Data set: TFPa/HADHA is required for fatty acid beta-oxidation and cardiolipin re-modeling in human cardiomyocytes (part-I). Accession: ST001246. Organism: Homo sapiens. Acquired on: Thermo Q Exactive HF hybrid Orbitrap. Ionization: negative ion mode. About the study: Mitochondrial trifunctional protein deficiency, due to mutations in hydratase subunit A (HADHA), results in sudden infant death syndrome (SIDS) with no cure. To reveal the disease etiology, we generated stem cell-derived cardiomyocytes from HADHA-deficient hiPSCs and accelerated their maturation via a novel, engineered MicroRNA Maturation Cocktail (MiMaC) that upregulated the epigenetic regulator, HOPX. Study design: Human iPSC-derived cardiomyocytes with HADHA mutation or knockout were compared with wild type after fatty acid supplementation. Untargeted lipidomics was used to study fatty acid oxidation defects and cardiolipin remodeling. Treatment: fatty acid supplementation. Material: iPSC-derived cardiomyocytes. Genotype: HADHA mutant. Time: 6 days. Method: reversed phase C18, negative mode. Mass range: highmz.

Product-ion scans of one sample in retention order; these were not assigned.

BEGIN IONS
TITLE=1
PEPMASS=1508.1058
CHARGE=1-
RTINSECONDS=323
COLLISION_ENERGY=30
101.6409 108
110.5918 128
183.0137 131
252.2539 112
303.2338 999
304.2392 584
317.6252 128
711.4854 125
748.5277 663
913.7325 119
END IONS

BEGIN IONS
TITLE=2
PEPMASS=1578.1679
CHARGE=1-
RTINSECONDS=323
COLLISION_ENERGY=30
168.0421 31
255.2330 487
281.2485 999
304.2516 36
480.3078 43
744.5558 715
818.5901 37
END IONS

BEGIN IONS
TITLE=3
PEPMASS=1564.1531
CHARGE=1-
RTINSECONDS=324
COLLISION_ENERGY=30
73.3615 46
73.8131 36
79.3852 40
115.1104 45
134.8960 40
143.8234 45
155.2273 39
255.2324 461
281.2487 999
300.3540 41
304.2428 221
713.4297 63
744.5566 686
END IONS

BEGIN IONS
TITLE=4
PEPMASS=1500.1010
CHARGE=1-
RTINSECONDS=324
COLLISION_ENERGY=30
107.8259 83
140.9713 85
159.4346 98
255.2332 330
304.2610 377
305.2471 999
328.0874 83
704.2925 108
713.0468 159
740.5222 399
1313.2251 88
END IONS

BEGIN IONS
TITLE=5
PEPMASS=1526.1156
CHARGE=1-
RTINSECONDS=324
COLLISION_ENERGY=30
119.1680 148
179.6778 146
200.5793 147
236.8247 162
255.2334 275
304.2349 772
331.2653 999
348.2624 151
431.2391 159
513.5214 153
712.7507 243
766.5381 551
1011.2162 183
END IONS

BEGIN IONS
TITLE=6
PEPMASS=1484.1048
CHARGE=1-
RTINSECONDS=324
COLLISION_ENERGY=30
279.2329 999
304.2321 161
304.2668 145
575.0012 91
724.5267 349
1189.9387 83
1304.4888 100
END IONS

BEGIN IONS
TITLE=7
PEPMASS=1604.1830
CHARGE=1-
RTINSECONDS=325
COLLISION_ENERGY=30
87.6437 123
101.9198 117
105.9124 118
122.2491 145
187.7030 135
255.2323 205
281.2486 999
304.2415 888
309.7116 164
651.5948 162
714.0826 234
770.5869 164
END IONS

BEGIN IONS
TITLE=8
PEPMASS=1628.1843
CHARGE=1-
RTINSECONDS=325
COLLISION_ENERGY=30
70.0665 150
131.6373 173
255.2347 157
304.2407 999
711.4598 272
859.7021 174
1499.9857 179
END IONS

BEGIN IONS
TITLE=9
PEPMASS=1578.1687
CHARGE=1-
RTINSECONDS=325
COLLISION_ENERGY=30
255.2330 429
281.2486 999
480.3109 36
744.5560 476
END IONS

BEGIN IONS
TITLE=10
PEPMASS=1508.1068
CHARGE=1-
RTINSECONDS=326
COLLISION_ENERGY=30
74.6309 241
74.7867 217
108.4039 213
172.0300 306
206.8432 291
301.2180 999
303.2335 601
304.2544 701
422.3660 266
748.5333 328
END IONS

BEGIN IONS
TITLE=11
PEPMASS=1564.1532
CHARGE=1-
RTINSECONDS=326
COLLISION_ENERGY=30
70.2204 66
73.8336 69
91.9519 71
133.3465 70
170.0801 72
255.2327 448
281.2483 999
304.2567 429
407.3622 71
567.1873 88
624.1997 88
741.2256 95
744.5514 748
944.9332 79
996.3102 78
1121.7202 83
1454.4874 90
1501.2955 88
END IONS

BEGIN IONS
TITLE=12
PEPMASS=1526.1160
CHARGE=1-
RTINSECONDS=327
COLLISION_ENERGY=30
81.3249 100
84.3176 89
162.2294 99
165.6995 122
281.2476 581
304.2652 444
305.2482 999
308.5477 118
713.6487 174
766.5319 470
1428.7058 113
END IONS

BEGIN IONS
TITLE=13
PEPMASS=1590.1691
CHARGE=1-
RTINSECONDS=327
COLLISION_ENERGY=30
79.5282 150
90.5730 141
99.9819 192
129.6315 157
242.1106 212
281.2494 999
304.2453 886
711.4633 252
END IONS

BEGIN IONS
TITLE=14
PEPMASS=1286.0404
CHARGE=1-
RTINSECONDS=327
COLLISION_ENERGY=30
277.8334 197
301.2174 877
304.2332 500
304.2673 290
358.6634 175
607.6609 216
612.4931 176
667.7483 205
711.4344 260
748.5256 999
END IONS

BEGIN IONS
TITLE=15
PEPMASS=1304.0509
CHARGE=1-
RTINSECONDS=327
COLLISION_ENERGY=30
137.1785 92
205.9933 78
222.8644 86
259.0374 109
261.2625 101
281.2478 420
304.2542 559
305.2489 999
473.3636 96
490.5708 92
581.0603 98
633.7102 96
714.2845 153
719.0803 104
766.5361 416
END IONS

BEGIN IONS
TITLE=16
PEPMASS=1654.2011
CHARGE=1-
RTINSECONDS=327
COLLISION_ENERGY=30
128.8336 173
185.3931 231
281.2492 999
303.2332 281
304.2588 553
336.1389 168
448.6650 175
685.0438 173
711.3807 264
794.5641 265
END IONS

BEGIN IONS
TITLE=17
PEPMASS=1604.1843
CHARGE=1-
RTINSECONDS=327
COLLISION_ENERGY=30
78.9570 33
138.9802 36
228.2043 40
250.8649 39
255.2330 222
281.2486 999
304.2298 129
304.2702 72
312.8037 40
373.6129 42
432.2831 43
567.9157 38
714.1244 68
744.5626 300
770.5720 289
831.1718 37
843.7721 50
845.0398 40
905.1877 39
1485.9213 40
END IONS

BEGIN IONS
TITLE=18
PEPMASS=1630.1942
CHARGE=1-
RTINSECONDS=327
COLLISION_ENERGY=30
70.0835 58
73.8036 45
100.9915 45
101.1922 44
101.3532 44
136.0169 48
141.3429 50
172.8569 46
173.7490 42
241.0079 55
268.9220 45
281.2484 999
303.2266 57
304.2302 187
304.2706 124
320.1487 53
369.7603 46
707.2071 46
714.2060 54
770.5685 222
777.1208 46
850.0126 43
1286.0956 56
1581.8881 62
END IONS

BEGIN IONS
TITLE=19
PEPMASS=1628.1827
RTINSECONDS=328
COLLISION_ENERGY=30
95.6517 174
103.2371 159
113.5362 170
127.1742 171
161.5480 153
174.1803 163
281.2466 225
304.2458 999
350.0359 205
462.8350 168
713.3760 364
717.0261 188
END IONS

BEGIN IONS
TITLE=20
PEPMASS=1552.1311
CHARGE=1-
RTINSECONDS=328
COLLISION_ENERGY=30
70.9295 75
78.3501 74
83.8807 83
85.6237 76
92.4310 73
160.3364 81
281.2502 665
304.2578 305
305.2493 999
437.2650 93
711.4297 169
766.5375 507
792.5466 110
1024.6407 89
1156.6244 103
END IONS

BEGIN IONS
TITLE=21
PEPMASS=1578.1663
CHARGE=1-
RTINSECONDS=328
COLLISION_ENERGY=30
73.4067 201
86.2742 199
91.4547 202
94.2305 179
99.2744 202
218.5977 197
281.2489 999
304.2243 554
304.2651 489
331.2656 291
714.0073 461
744.5551 385
996.7577 217
END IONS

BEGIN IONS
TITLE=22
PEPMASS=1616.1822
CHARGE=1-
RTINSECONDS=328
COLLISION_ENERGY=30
73.0179 174
79.4590 139
82.1062 149
103.2319 204
149.2366 146
215.2594 158
281.2488 999
304.2475 827
351.2332 144
398.0200 162
431.0741 159
711.3998 178
770.5673 315
1045.1193 169
1463.6085 170
END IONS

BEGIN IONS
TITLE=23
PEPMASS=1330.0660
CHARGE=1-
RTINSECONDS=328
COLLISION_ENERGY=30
304.2457 999
331.2647 421
792.5495 436
948.8296 223
END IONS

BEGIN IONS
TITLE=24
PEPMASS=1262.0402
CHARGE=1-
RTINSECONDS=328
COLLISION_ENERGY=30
100.9364 175
121.0727 171
304.2581 567
305.2481 999
446.6502 196
711.3560 312
724.5270 258
875.1121 185
893.3795 191
END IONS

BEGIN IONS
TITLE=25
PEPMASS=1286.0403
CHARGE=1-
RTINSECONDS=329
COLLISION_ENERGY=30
284.0767 472
301.2192 777
304.2321 999
312.0943 466
462.3554 523
594.4188 657
669.3629 571
711.3102 734
748.5281 590
1275.6715 529
END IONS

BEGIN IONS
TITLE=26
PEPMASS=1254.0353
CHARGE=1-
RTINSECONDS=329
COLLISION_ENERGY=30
255.2322 952
281.2479 999
304.2582 407
711.3028 172
716.5213 435
1125.3827 136
END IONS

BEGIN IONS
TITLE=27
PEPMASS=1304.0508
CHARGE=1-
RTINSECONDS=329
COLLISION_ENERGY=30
98.8555 56
140.0105 64
244.0827 52
281.2478 499
304.2434 298
305.2487 999
424.9082 51
621.8788 49
714.2923 80
766.5435 317
974.9268 51
1163.1814 49
END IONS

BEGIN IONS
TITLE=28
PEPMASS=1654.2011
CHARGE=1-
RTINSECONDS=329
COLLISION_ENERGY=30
83.1346 384
270.6638 457
281.2490 605
304.2557 999
310.0209 434
END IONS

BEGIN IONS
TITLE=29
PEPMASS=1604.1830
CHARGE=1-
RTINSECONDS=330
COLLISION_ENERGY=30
78.9344 118
113.8328 113
149.9186 125
188.4517 144
269.5362 124
281.2487 999
304.2489 786
632.7432 138
770.5684 204
1522.8972 137
END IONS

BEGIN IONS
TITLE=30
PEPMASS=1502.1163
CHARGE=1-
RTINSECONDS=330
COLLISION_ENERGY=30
70.7553 73
80.9292 66
84.7862 81
89.8790 77
145.5006 92
246.5680 93
255.2323 813
268.0685 84
281.2479 999
304.2312 307
304.2675 124
401.1497 83
452.2848 82
490.3874 103
716.5235 634
1188.5293 82
END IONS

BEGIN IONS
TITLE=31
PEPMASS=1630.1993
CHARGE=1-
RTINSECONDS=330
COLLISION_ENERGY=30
70.3106 62
70.6963 57
103.6590 70
115.2341 56
141.3027 52
176.1174 61
246.9194 56
281.2485 999
304.2364 292
506.3332 70
647.5240 62
713.3323 98
770.5677 501
1110.5504 65
END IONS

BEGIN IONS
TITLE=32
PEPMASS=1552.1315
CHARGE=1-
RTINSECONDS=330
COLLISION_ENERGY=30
75.7642 104
90.8793 97
103.0762 104
135.5916 92
139.1066 95
140.0094 108
187.0818 110
281.2488 578
304.2511 596
305.2487 999
711.4384 181
766.5414 447
END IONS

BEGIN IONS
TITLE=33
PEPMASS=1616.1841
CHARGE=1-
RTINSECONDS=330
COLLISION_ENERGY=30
84.2402 185
107.5914 223
127.3470 179
281.2482 999
304.2250 340
304.2654 538
568.6554 206
714.0291 318
756.6394 237
770.5847 258
END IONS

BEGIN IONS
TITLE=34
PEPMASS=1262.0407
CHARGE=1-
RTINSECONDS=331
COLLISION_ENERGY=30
74.0528 173
136.1480 189
304.2482 999
305.2483 810
669.8418 181
724.5251 718
END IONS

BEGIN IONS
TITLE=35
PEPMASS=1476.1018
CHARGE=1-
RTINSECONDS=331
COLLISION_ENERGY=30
79.9464 69
94.1197 69
255.2325 693
256.9242 96
281.2484 999
304.2509 435
647.7328 81
712.3144 108
716.5190 410
END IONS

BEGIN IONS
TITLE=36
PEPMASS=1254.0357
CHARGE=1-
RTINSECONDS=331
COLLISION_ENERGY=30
70.0789 92
255.2325 601
281.2485 999
304.2582 402
388.1016 112
711.2142 155
716.5234 691
END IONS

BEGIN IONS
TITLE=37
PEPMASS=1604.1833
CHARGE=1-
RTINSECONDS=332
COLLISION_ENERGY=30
94.2395 151
248.6874 172
281.2497 341
292.7325 151
304.2431 999
673.5928 192
713.8141 169
END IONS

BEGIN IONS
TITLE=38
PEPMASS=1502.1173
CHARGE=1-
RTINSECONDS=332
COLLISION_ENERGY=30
140.0109 42
255.2328 538
281.2487 999
304.2404 160
678.3809 31
714.0707 39
716.5252 456
END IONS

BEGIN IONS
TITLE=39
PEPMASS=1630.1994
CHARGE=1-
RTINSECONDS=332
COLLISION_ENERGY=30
75.5849 296
101.0135 310
130.1958 283
143.7044 284
279.2347 988
281.2479 419
304.2348 999
440.9089 293
515.7290 302
604.3252 329
770.5703 582
902.5973 317
END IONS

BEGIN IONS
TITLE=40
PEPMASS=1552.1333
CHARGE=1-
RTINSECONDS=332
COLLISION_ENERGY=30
77.8894 93
125.3670 103
169.9220 105
277.1407 110
283.2658 699
290.7785 106
303.2321 999
304.2309 134
304.2637 311
400.2878 95
603.3345 94
712.6237 118
766.5330 332
767.5478 228
END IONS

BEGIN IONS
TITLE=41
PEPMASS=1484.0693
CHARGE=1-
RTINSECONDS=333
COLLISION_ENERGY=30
140.0113 96
204.2590 96
255.2333 706
281.2486 999
283.2643 394
299.8228 89
303.2312 805
304.2632 419
306.0331 94
410.7014 103
713.0338 219
716.5185 215
766.5390 475
1438.9691 123
END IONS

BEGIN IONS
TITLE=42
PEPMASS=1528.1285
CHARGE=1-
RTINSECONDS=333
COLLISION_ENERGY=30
70.0062 147
151.6439 144
199.5438 170
281.2482 999
304.2556 687
711.3588 166
1191.8704 164
END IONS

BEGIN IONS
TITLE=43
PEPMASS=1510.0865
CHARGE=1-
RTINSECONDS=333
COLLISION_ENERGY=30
89.4344 171
106.6709 187
111.3473 195
169.1502 149
235.0806 163
281.2485 999
283.2681 220
303.2339 311
304.2376 850
331.8382 166
379.7677 170
474.2051 161
507.3470 173
711.3618 313
742.5383 340
766.5286 210
837.7501 204
1186.6469 180
1240.4679 208
END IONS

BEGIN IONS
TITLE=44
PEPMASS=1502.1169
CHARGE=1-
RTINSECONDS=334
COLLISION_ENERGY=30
75.4412 135
90.7344 119
94.9656 115
117.5764 116
139.1368 116
173.5527 134
255.2331 198
281.2484 999
304.2431 736
398.3177 122
426.0815 136
711.4035 160
716.5164 196
END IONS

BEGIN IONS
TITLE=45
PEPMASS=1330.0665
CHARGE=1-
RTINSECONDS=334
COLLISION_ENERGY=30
112.9901 149
177.9064 159
208.7549 167
283.2647 372
286.3570 158
303.2340 709
304.2437 999
316.7138 161
334.1858 169
335.0345 164
713.4910 271
766.5464 577
1174.9363 168
END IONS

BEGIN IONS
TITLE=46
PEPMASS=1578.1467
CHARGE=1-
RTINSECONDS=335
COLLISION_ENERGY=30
87.8281 190
93.3192 208
115.4926 181
202.7106 220
283.2644 326
303.2338 850
304.2354 999
544.6754 236
569.2809 223
583.6982 213
712.9751 371
766.5457 442
1554.5568 231
END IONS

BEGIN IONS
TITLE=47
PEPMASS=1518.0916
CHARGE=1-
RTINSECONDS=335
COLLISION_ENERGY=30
71.1831 173
75.2540 176
106.7976 197
109.4488 183
293.1406 203
300.8106 243
303.2318 284
304.2473 999
305.2483 255
711.3431 267
711.4830 192
1433.8861 231
END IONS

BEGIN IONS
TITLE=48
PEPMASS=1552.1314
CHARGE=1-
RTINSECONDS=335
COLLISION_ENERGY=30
75.6296 66
98.1705 59
102.8598 78
140.0112 87
190.7669 61
218.6333 64
283.2648 686
303.2328 999
304.2331 283
351.2024 63
409.0636 61
766.5440 645
END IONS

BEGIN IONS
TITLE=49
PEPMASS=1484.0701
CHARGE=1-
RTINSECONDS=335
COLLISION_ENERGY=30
281.2488 327
283.2648 575
303.2340 999
304.2400 817
600.9743 164
648.4754 146
713.3906 222
716.5197 168
734.7261 155
766.5442 307
END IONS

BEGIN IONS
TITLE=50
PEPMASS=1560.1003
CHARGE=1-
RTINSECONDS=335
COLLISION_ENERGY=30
109.4955 186
137.0632 199
202.9259 202
258.8059 200
283.2640 440
303.2331 443
304.2393 999
329.2468 365
642.2495 222
766.5472 317
989.6989 241
1312.2350 265
END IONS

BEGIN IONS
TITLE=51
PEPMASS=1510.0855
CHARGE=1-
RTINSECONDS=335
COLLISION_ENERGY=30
140.0109 87
281.2488 999
283.2637 302
303.2332 455
304.2589 82
713.0609 38
742.5399 237
766.5397 315
END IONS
